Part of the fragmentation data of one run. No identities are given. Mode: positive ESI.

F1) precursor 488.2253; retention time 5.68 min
365.1433 6
383.1556 9
401.1671 62
402.1703 6
419.1776 100
420.1808 10
424.1830 5
437.1881 9
442.1933 11

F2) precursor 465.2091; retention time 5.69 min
365.1435 4
383.1546 5
401.1668 46
419.1768 100
420.1802 9
424.1795 6
437.1891 11
442.1935 16
460.2062 5

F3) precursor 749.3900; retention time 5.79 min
89.0598 7
232.9793 5
250.9897 8
365.1436 5
383.1558 5
401.1672 49
419.1777 100
420.1805 7
437.1875 12
611.3809 9
629.3928 11

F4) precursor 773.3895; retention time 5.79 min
89.0578 6
133.0835 4
232.9791 5
250.9897 10
365.1429 5
383.1562 6
401.1671 57
402.1703 5
419.1776 100
420.1811 9
437.1880 11
611.3818 9
629.3905 10

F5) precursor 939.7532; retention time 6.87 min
89.0597 4
321.2097 34
339.2208 100
340.2239 6
357.2314 81
358.2344 6
375.2421 7
639.4875 33
640.4896 4

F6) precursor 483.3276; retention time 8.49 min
206.1178 1
227.2005 2
464.3873 4
465.3896 3
483.3300 100

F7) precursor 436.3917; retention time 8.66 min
98.9841 18
311.2937 3
312.2970 12
313.2996 3
436.3937 100

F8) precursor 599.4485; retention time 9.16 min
287.1454 1
599.4470 100

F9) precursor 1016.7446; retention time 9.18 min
199.1692 15
227.2007 100
228.2038 5
255.2317 13

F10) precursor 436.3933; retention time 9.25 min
98.9842 17
436.3937 100

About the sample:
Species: Homo sapiens
MS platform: Q Exactive
Study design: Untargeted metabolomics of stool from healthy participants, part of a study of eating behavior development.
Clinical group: healthy
Material: stool
Method: C18 RP-UHPLC, Q Exactive, positive mode
Extract: ethanol-water (9:1)
Data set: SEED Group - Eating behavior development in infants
